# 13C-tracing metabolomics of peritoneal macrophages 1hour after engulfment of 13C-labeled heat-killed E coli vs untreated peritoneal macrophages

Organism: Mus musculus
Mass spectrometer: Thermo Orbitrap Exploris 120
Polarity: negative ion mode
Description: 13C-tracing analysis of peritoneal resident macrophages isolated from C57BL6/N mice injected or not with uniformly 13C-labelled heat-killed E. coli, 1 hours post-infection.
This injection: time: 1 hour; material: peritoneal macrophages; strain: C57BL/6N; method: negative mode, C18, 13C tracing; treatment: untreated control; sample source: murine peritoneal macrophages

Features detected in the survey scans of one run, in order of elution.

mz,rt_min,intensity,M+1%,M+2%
389.237,2.00,1.1e5,-,-
345.192,2.00,9.0e5,-,-
405.213,2.00,7.0e5,24,-
351.221,2.00,3.7e5,-,-
387.287,2.00,3.6e5,-,-
166.051,2.00,3.4e5,-,-
215.051,2.00,2.9e5,-,-
963.407,2.00,2.3e5,-,-
629.354,2.00,1.6e5,-,-
527.286,2.00,1.5e5,-,-
566.347,2.00,1.3e5,-,-
506.289,2.00,1.3e5,-,-
489.278,2.01,6.0e5,-,-
391.197,2.01,3.0e5,-,-
217.181,2.01,2.9e5,-,-
513.308,2.01,2.2e5,-,-
557.461,2.01,1.7e5,-,-
500.278,2.01,1.6e5,-,-
513.235,2.01,1.1e5,-,-
301.202,2.01,4.5e5,-,-
375.239,2.01,3.2e5,-,-
571.313,2.01,3.1e5,-,-
487.291,2.01,2.2e5,-,-
473.275,2.01,2.2e5,-,-
515.286,2.01,2.2e5,-,-
395.247,2.01,2.2e5,-,-
361.223,2.01,2.1e5,-,-
314.242,2.01,1.5e5,-,-
736.513,2.01,1.2e5,-,-
790.561,2.01,5.8e5,-,-
793.579,2.01,3.8e5,-,-
155.108,2.01,2.8e5,-,-
857.675,2.01,1.9e5,-,-
295.155,2.01,1.7e5,-,-
297.244,2.01,1.6e5,-,-
557.335,2.01,1.5e5,-,-
477.271,2.01,1.3e5,-,-
315.218,2.02,3.0e5,-,-
503.286,2.02,1.9e5,-,-
445.281,2.02,1.7e5,-,-
327.218,2.02,4.8e5,-,-
327.254,2.02,3.7e5,-,-
732.482,2.02,3.5e5,-,-
237.150,2.02,3.4e5,-,-
437.268,2.02,3.1e5,-,-
216.169,2.02,2.8e5,-,-
842.592,2.02,2.7e5,-,-
945.509,2.02,2.5e5,-,-
759.501,2.02,2.1e5,-,-
273.171,2.02,1.8e5,-,-
431.265,2.02,1.8e5,-,-
402.222,2.02,1.8e5,-,-
490.282,2.02,1.6e5,-,-
333.192,2.02,1.4e5,-,-
333.156,2.02,1.4e5,-,-
840.576,2.02,1.4e5,-,-
698.513,2.02,1.3e5,-,-
844.607,2.03,8.8e5,51,-
473.403,2.03,8.3e5,30,-
816.576,2.03,7.1e5,-,-
281.176,2.03,4.6e5,-,-
791.564,2.03,3.0e5,-,-
778.560,2.03,2.3e5,-,-
543.281,2.03,1.7e5,-,-
471.296,2.03,1.7e5,-,-
740.524,2.03,1.4e5,-,-
313.130,2.03,1.2e5,-,-
224.028,2.03,8.1e5,-,-
347.208,2.03,3.3e5,-,-
357.123,2.03,3.0e5,-,-
792.576,2.04,7.1e5,-,-
389.292,2.04,5.3e5,-,-
449.312,2.04,2.9e5,-,-
808.513,2.04,2.6e5,-,-
397.260,2.04,1.8e5,-,-
271.192,2.04,8.4e5,19,-
445.187,2.04,3.1e5,-,-
413.255,2.04,2.8e5,-,-
513.271,2.04,2.0e5,-,-
728.560,2.04,1.5e5,-,-
66.010,2.04,1.2e5,-,-
958.011,2.04,1.2e5,-,-
511.292,2.04,1.2e5,-,-
543.318,2.04,1.1e5,-,-
585.328,2.05,6.9e5,36,-
804.612,2.05,2.2e5,-,-
259.137,2.05,1.7e5,-,-
85.029,2.05,1.7e5,-,-
515.323,2.05,1.5e5,-,-
201.113,2.05,1.5e5,-,-
421.263,2.05,1.2e5,-,-
191.071,2.05,9.3e5,-,-
371.138,2.05,6.0e5,-,-
958.517,2.05,6.0e5,-,-
944.503,2.05,1.7e5,124,-
173.082,2.05,1.5e5,-,-
212.075,2.05,1.5e5,-,-
225.113,2.05,1.3e5,-,-
613.487,2.05,1.2e5,-,-
832.607,2.05,1.2e5,-,-
